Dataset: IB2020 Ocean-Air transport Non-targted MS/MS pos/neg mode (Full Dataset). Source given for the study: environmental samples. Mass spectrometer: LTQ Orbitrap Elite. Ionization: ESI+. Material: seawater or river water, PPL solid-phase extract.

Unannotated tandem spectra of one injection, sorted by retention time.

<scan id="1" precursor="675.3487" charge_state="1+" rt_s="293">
<mass>675.346 176.106 602.349 601.346 177.110 234.112 206.117 603.352 235.114</mass>
<I>100.00 45.17 37.84 24.63 11.60 6.62 5.13 4.98 1.61</I>
</scan>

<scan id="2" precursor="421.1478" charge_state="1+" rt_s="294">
<mass>421.144 403.183 403.129 377.158 389.126 361.129 357.171 389.171 375.147 339.159 343.158 359.147 385.166 325.143 377.119 297.149 333.136 311.128 243.139 361.172 285.150 359.184</mass>
<I>100.00 4.66 2.89 2.74 2.17 2.09 2.02 1.79 1.75 1.72 1.65 1.60 1.48 1.28 1.27 1.17 1.12 1.12 1.12 1.07 1.07 1.06</I>
</scan>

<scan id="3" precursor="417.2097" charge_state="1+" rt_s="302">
<mass>417.206 399.139</mass>
<I>100.00 0.65</I>
</scan>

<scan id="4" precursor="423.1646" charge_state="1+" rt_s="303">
<mass>423.160 405.148 405.195 377.164 345.131 363.142 317.138 359.149 359.186 391.143 327.124 361.159 387.141 387.183 313.144 257.117 299.163 341.174 285.113 285.149 299.128 215.107</mass>
<I>100.00 10.09 7.95 7.38 5.99 5.98 5.76 5.75 5.51 5.35 5.22 4.84 4.79 4.74 4.74 4.57 4.21 4.20 4.12 3.99 3.94 3.92</I>
</scan>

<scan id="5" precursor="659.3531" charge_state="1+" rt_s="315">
<mass>659.350 176.106 585.350 586.353 177.110 234.111 206.116 587.356 235.114</mass>
<I>100.00 28.30 23.95 14.88 5.08 4.78 4.29 1.88 1.03</I>
</scan>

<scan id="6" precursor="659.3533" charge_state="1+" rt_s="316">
<mass>659.351 176.106 585.350 586.354 206.117 234.112 177.111</mass>
<I>100.00 22.23 21.57 6.96 3.26 3.15 2.35</I>
</scan>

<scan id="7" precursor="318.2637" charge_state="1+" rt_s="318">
<mass>318.266 300.252 300.162 300.126 286.108 258.110 272.130 258.078 272.170 290.140 244.099 258.154 286.074 286.145 272.093 240.143 300.197 246.149 290.179</mass>
<I>100.00 7.92 3.07 2.79 1.96 1.92 1.91 1.22 1.03 0.98 0.89 0.76 0.72 0.70 0.69 0.66 0.59 0.59 0.52</I>
</scan>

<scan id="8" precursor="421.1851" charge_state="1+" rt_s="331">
<mass>421.188 403.174 357.169 343.152 389.118 315.158 361.128 375.182 361.163 297.144 403.131 161.095 389.164 315.121 359.146 377.154 187.107 385.165 339.156 297.116 329.174 375.143</mass>
<I>100.00 12.99 9.76 8.99 6.84 6.79 6.50 6.30 6.29 6.13 6.01 5.38 5.26 5.23 5.21 5.15 5.12 4.95 4.92 4.82 4.60 4.41</I>
</scan>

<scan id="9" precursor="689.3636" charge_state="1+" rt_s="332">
<mass>689.362 176.106 601.346 206.117 234.110 177.112 602.342 200.963</mass>
<I>100.00 40.60 36.43 5.12 3.05 2.44 2.37 1.70</I>
</scan>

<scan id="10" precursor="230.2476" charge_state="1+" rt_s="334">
<mass>230.247 212.237</mass>
<I>100.00 22.14</I>
</scan>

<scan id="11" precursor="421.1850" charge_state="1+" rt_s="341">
<mass>421.191 403.176 207.090 343.153 385.161 361.128 357.168 375.183 361.160 389.119 297.146 301.141 325.141 339.157 377.154 311.162 329.138 389.157 315.157 403.136 135.080 377.192</mass>
<I>100.00 14.90 12.34 11.56 11.28 10.76 10.47 9.97 9.93 8.76 8.51 8.45 7.76 7.68 7.37 7.35 7.01 6.85 6.53 5.96 5.80 5.73</I>
</scan>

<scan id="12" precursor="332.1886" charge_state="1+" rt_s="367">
<mass>248.131 202.125 332.184 198.148 169.104 184.115 296.167 186.131 314.175 314.139 230.120 270.188 167.088 286.148 300.122 272.128 286.180 213.094 127.057 246.147 102.090 300.159</mass>
<I>100.00 62.35 59.77 24.34 24.33 17.47 16.19 11.89 9.45 9.13 7.97 7.60 7.03 5.12 4.97 4.91 4.64 4.41 4.13 3.99 3.80 3.53</I>
</scan>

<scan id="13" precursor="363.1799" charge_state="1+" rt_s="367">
<mass>363.175 345.168 317.173 327.157 299.162 303.158 285.146 331.115 257.153 345.131 303.123 271.130 243.137 285.112 257.115 271.170 281.152 301.180 289.142 317.137 331.153 239.141</mass>
<I>100.00 25.46 16.39 12.27 12.18 11.63 9.84 8.23 8.20 7.98 7.50 7.47 7.06 6.75 6.66 6.20 6.14 5.99 5.97 5.84 5.26 5.00</I>
</scan>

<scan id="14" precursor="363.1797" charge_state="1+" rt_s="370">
<mass>363.175 345.169 317.174 299.164 285.148 327.158 303.122 139.075 303.159 345.133 257.153 257.116 271.169 317.138 331.118 215.106 243.137 275.161 229.121 271.130 239.142 285.113</mass>
<I>100.00 24.54 15.88 15.86 10.18 10.17 9.99 8.68 8.42 7.85 7.37 6.34 5.94 5.83 5.45 5.38 5.22 5.21 5.15 5.08 4.85 4.71</I>
</scan>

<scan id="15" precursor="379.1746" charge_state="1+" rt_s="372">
<mass>379.170 361.162 319.153 301.141 273.148 333.170 347.147 315.157 343.152 319.116 255.137 259.131 283.131 347.108 329.141 287.128 245.115 287.162 297.147 241.122 229.121 203.106</mass>
<I>100.00 16.04 14.89 13.26 11.69 10.97 10.64 10.26 9.75 8.46 8.32 8.04 7.95 7.84 6.93 6.79 6.39 6.21 6.17 6.15 5.86 5.69</I>
</scan>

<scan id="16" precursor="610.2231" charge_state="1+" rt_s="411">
<mass>482.309 184.073 464.299 236.148 610.224</mass>
<I>100.00 33.84 29.44 7.10 3.63</I>
</scan>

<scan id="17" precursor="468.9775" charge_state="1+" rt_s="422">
<mass>468.976 174.067 169.012 175.075 186.015 342.072 326.949 300.971 324.061</mass>
<I>100.00 10.80 5.27 4.94 1.65 1.22 1.18 1.08 0.68</I>
</scan>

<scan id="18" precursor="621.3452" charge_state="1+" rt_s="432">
<mass>621.344 184.073 145.101 119.085 217.121 236.093 107.085 255.136 117.070 291.135 486.807 113.983 195.061 111.079 535.143 283.933 226.771 432.180 163.111 466.221 81.018 77.025</mass>
<I>100.00 2.88 2.19 2.12 2.11 2.03 2.00 1.58 1.56 1.52 1.52 1.46 1.36 1.33 1.33 1.33 1.32 1.31 1.31 1.28 1.26 1.24</I>
</scan>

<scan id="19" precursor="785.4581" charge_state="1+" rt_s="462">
<mass>785.455 725.434 726.438 707.424 708.428 767.442 768.450 184.073 690.415 689.401 671.395 672.399 512.345 750.409</mass>
<I>100.00 57.47 35.62 20.19 15.06 11.44 7.07 6.48 5.74 5.31 4.97 2.81 2.41 2.09</I>
</scan>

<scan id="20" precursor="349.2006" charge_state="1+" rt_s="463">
<mass>331.189 221.116 249.111 285.184 267.121 303.193 313.177 257.154 203.106 271.169 247.095 257.189 289.141 275.144 271.130 331.154 193.085 217.121 229.120 276.170 289.179 219.137</mass>
<I>100.00 86.70 54.01 53.14 51.36 51.25 45.92 40.10 38.28 38.04 34.28 33.90 32.82 32.60 28.97 27.51 27.02 25.85 24.83 24.32 23.70 22.86</I>
</scan>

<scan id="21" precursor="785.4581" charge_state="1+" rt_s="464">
<mass>785.459 725.436 707.424 767.436 244.263 288.263 341.865 92.945 288.298 528.160 63.894 184.073 163.112 69.969 131.893 284.132 221.118 245.266 167.867 253.907 103.011 171.203</mass>
<I>100.00 69.34 36.04 15.80 13.24 11.62 9.88 8.07 7.08 7.06 7.06 6.84 6.73 6.70 6.64 6.50 6.29 6.25 6.16 6.15 6.13 6.09</I>
</scan>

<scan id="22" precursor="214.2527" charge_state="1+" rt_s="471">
<mass>214.252 214.075</mass>
<I>100.00 1.63</I>
</scan>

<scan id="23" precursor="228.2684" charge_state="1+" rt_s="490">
<mass>228.268 228.093 227.999 227.084 228.234 228.142</mass>
<I>100.00 44.14 19.01 8.14 3.03 2.61</I>
</scan>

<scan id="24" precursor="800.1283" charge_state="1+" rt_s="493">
<mass>508.324 510.340 490.314 184.073 492.330 438.284 636.234 544.299 236.148</mass>
<I>100.00 26.32 20.20 7.60 7.07 6.46 5.29 4.85 4.23</I>
</scan>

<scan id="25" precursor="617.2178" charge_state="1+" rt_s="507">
<mass>489.360 471.349 236.148 237.152 453.340 558.168 144.101 309.241 235.204 85.028 161.095 217.194 184.072 89.059 104.107 95.085 121.101 97.026</mass>
<I>100.00 93.21 62.26 39.28 9.67 9.30 5.66 5.24 5.14 4.75 4.38 4.26 4.03 3.88 3.54 3.45 3.21 3.01</I>
</scan>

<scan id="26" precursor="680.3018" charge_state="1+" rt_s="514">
<mass>534.376 552.387 156.101 680.298 310.200 516.366 535.380 282.205 478.350 553.390 662.287 517.370 460.340 196.132 606.263 264.194 292.189 311.204 438.110 479.353 322.236 663.288</mass>
<I>100.00 55.32 53.81 45.24 43.29 36.94 33.89 26.49 21.64 20.41 19.02 12.85 11.81 11.27 9.70 9.33 8.17 6.96 6.85 6.59 6.20 6.12</I>
</scan>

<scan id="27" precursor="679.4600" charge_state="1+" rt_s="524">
<mass>679.458 184.073 104.106 112.077</mass>
<I>100.00 11.72 1.33 0.52</I>
</scan>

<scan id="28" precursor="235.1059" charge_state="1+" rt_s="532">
<mass>235.106 151.039 111.053 152.042</mass>
<I>100.00 53.76 22.06 2.75</I>
</scan>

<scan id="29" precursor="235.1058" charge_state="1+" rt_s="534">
<mass>235.105 151.038 111.053</mass>
<I>100.00 45.51 17.57</I>
</scan>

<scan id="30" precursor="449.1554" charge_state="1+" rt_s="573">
<mass>426.138 444.149 421.133 449.150 403.122 408.126 155.010 383.097 313.273 136.999 211.036 385.113</mass>
<I>100.00 79.23 75.12 20.05 19.21 12.73 6.77 5.72 5.14 4.64 3.81 3.10</I>
</scan>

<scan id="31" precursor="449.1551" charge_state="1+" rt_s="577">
<mass>421.132 426.138 444.148 403.121 449.156 408.125 383.096 155.010 211.035 121.101 145.101 313.272 365.088 109.101 439.144 159.117</mass>
<I>100.00 94.34 78.86 25.15 16.22 12.89 7.38 6.73 5.64 4.79 4.79 4.07 3.43 3.41 3.30 3.24</I>
</scan>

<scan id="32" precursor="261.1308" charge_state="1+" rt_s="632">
<mass>261.129 261.069 261.220 260.058</mass>
<I>100.00 30.37 12.78 0.89</I>
</scan>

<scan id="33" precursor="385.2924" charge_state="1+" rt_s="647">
<mass>385.291 385.144 385.061 384.136</mass>
<I>100.00 25.81 2.11 1.87</I>
</scan>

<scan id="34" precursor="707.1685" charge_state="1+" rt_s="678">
<mass>707.166 423.194 533.384 519.359 197.077 211.092 446.341 497.372 385.288 399.302 447.342 386.289 270.743 341.261 157.112 555.844 373.129 251.177 454.215 336.181 414.103 304.379</mass>
<I>100.00 8.87 8.69 8.01 5.77 5.67 4.51 3.69 3.47 3.12 2.98 2.65 2.60 2.58 2.58 2.56 2.51 2.48 2.43 2.42 2.42 2.31</I>
</scan>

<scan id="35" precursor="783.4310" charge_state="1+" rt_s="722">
<mass>555.219 783.427 556.222 270.985 273.179 329.027</mass>
<I>100.00 44.60 22.50 9.86 8.28 4.82</I>
</scan>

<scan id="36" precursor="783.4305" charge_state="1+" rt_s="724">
<mass>555.219 783.426 556.222 270.985 273.179 329.026</mass>
<I>100.00 47.56 23.60 10.61 8.92 5.04</I>
</scan>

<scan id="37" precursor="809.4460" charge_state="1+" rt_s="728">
<mass>555.219 809.442 581.235 270.985 329.025 273.179 299.196 556.219 582.231</mass>
<I>100.00 71.00 58.06 16.70 7.53 6.71 6.35 3.82 3.35</I>
</scan>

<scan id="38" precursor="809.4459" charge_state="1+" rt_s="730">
<mass>555.219 809.442 581.234 270.985 299.194 329.026 273.180 288.995</mass>
<I>100.00 84.62 57.81 15.48 8.42 7.87 5.57 3.79</I>
</scan>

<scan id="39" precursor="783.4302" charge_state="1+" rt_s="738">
<mass>555.219 783.426 556.221 270.985 273.179 329.027</mass>
<I>100.00 51.86 11.90 9.38 7.56 3.99</I>
</scan>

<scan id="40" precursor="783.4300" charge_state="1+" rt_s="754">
<mass>555.219 783.427 270.985 273.180 227.200 329.029</mass>
<I>100.00 52.10 10.53 6.80 6.06 4.80</I>
</scan>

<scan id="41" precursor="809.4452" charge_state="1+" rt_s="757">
<mass>555.219 809.440 581.234 270.984 329.026 299.194 273.180 288.994</mass>
<I>100.00 91.41 86.18 23.95 13.07 12.68 9.38 4.22</I>
</scan>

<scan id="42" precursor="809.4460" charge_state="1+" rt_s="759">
<mass>555.218 809.441 581.234 270.984 299.194 329.026 273.180 288.994</mass>
<I>100.00 96.73 92.43 22.91 15.80 11.11 10.65 6.21</I>
</scan>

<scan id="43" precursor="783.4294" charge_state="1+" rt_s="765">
<mass>555.218 783.425 285.241 286.245 273.180 270.984 311.258 312.260 522.454 329.024 198.975</mass>
<I>100.00 48.00 13.93 11.14 8.87 8.07 8.04 6.07 4.21 4.18 3.16</I>
</scan>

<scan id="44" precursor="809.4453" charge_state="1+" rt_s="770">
<mass>555.218 809.441 581.234 270.984 299.194 329.026 273.180 582.234 556.220 288.996</mass>
<I>100.00 84.86 83.89 21.09 14.37 10.50 8.64 4.56 4.10 3.76</I>
</scan>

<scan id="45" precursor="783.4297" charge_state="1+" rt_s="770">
<mass>555.218 783.424 270.985 285.242 286.244 273.179 329.025 557.403 198.973 555.392 345.202 522.455 734.967 149.813 312.261</mass>
<I>100.00 38.26 10.91 9.29 8.49 8.45 5.53 5.51 5.35 3.77 3.33 3.32 3.21 3.17 3.07</I>
</scan>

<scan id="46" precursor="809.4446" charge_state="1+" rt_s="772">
<mass>555.218 581.234 809.440 270.985 299.197 329.026 273.178 92.020 288.994</mass>
<I>100.00 95.75 89.55 20.76 9.89 9.55 9.14 3.81 3.54</I>
</scan>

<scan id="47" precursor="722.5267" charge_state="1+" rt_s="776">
<mass>537.310 607.388 467.232</mass>
<I>100.00 23.11 23.01</I>
</scan>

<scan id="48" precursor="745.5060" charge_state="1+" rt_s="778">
<mass>69.044 489.353 195.098 537.308 551.496 467.372 461.320 392.170</mass>
<I>100.00 23.71 19.86 8.11 7.51 6.93 3.03 3.01</I>
</scan>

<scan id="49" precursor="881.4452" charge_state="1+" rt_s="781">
<mass>603.218 605.233 881.441 270.985 329.026 323.194 321.179 606.233 604.212 288.996 501.279</mass>
<I>100.00 77.15 74.90 29.52 20.06 19.54 12.79 6.21 5.04 4.63 3.12</I>
</scan>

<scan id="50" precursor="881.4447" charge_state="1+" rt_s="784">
<mass>603.217 605.233 881.441 270.985 329.025 323.194 321.178 185.031</mass>
<I>100.00 84.47 78.17 25.17 20.72 17.68 15.71 3.06</I>
</scan>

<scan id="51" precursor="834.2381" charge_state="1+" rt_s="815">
<mass>299.060 239.094 355.068 357.066 167.054 300.060 356.068 359.026 301.057 91.057 361.024 225.042 241.091 240.093 285.006 373.078 360.027 303.018 305.018 149.045 558.219 344.976</mass>
<I>100.00 79.69 71.58 62.26 57.03 41.21 39.58 38.43 33.01 32.13 29.76 26.17 25.78 21.69 20.96 19.18 16.06 15.01 12.85 12.45 12.07 11.87</I>
</scan>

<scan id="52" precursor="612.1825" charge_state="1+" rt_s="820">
<mass>357.066 355.068 239.094 91.057 299.060 356.069 301.058 167.055 241.091 285.008 375.077 420.992 240.095 300.061 114.073 287.010 303.019 373.078 305.018 286.009 417.034 149.044</mass>
<I>100.00 61.52 54.05 41.31 39.79 38.23 33.81 31.49 25.81 23.07 19.73 19.67 17.30 15.94 15.12 14.34 13.06 11.49 10.58 9.54 8.58 8.55</I>
</scan>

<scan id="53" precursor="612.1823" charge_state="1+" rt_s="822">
<mass>357.066 355.069 239.094 91.057 299.061 356.069 301.058 167.055 241.091 285.008 375.077 420.992 300.061 287.008 240.095 114.073 303.019 373.079 305.017 417.032 149.044 286.009</mass>
<I>100.00 60.94 54.64 40.31 39.48 33.28 32.03 30.20 24.45 19.76 19.56 18.20 15.89 15.14 14.79 12.93 12.61 12.31 10.04 9.28 8.94 8.61</I>
</scan>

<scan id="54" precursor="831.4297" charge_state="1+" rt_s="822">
<mass>555.219 603.218 831.426 270.985 329.026 321.179 556.223 273.179 604.222 288.996</mass>
<I>100.00 68.51 67.97 24.52 14.05 13.61 12.98 10.97 9.97 4.11</I>
</scan>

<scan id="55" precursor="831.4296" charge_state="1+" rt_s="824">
<mass>555.218 831.424 603.218 270.985 329.026 321.178 273.179 556.215 604.212 288.994</mass>
<I>100.00 77.54 71.09 20.75 13.27 12.51 7.63 4.18 4.17 3.73</I>
</scan>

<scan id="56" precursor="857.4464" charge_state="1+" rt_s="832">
<mass>555.219 857.440 629.232 270.985 347.194 329.025 273.179 288.994</mass>
<I>100.00 39.65 21.83 12.65 11.10 8.46 7.36 3.31</I>
</scan>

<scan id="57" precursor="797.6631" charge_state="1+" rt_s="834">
<mass>503.405 597.483 797.658 303.228 317.242 195.002 185.193 235.933 278.293 662.933 491.592 620.888 409.358 757.794 555.215</mass>
<I>100.00 58.01 36.60 22.47 16.99 12.70 5.56 4.45 3.57 3.44 3.34 3.12 3.08 3.07 3.02</I>
</scan>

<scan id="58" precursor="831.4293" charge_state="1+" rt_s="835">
<mass>555.218 831.426 603.217 270.985 321.179 273.180 329.025 626.501 283.018 288.995 583.245 205.122 108.073 620.207 652.518 87.050 323.651 129.068 302.045</mass>
<I>100.00 79.25 78.42 24.52 14.78 11.40 11.04 9.56 9.38 5.49 5.45 4.26 3.51 3.35 3.08 3.05 3.05 3.01 3.01</I>
</scan>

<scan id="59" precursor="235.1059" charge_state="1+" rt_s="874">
<mass>235.105 151.038 111.053 179.106 175.110 217.120 189.127 175.075 207.053 207.101 217.085 189.090 211.927 193.122 193.085 207.138 203.070 217.158 86.096 131.974 189.164 175.147</mass>
<I>100.00 45.41 17.72 7.55 4.89 4.39 3.47 3.39 2.80 2.69 2.60 2.48 2.12 2.09 2.06 1.97 1.82 1.74 1.70 1.60 1.58 1.57</I>
</scan>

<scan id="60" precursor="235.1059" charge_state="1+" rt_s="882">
<mass>235.105 151.038 111.053 179.106 217.121 189.127 217.084 175.111 175.074 189.090 207.053 207.100 217.158 175.148 193.084 161.095 193.121 147.116 151.075 147.080 57.070 230.069</mass>
<I>100.00 47.55 17.96 6.86 4.51 4.12 3.65 3.60 3.51 3.45 3.03 2.58 2.26 2.07 1.98 1.96 1.78 1.77 1.67 1.66 1.52 1.48</I>
</scan>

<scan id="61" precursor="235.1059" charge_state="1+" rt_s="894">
<mass>235.107 151.038 111.053 179.106 217.121 189.127 175.112 207.101 175.075 161.096 207.054 217.086 189.091 151.076 147.081 211.927 133.101 207.139 147.117</mass>
<I>100.00 45.97 17.02 6.88 4.61 3.60 3.35 3.34 3.16 2.95 2.74 2.68 2.54 2.12 1.99 1.85 1.84 1.78 1.73</I>
</scan>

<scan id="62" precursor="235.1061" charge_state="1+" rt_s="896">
<mass>235.106 151.038 111.053 179.106 217.120 189.091 189.126 175.075 217.086 175.112 207.054 161.095 151.075 193.122 147.080 161.133 207.138 157.101 131.974 207.101 152.085 143.883</mass>
<I>100.00 45.65 18.93 5.65 5.27 4.67 4.13 3.93 3.38 3.09 3.00 2.40 2.15 1.88 1.84 1.84 1.82 1.81 1.77 1.62 1.58 1.51</I>
</scan>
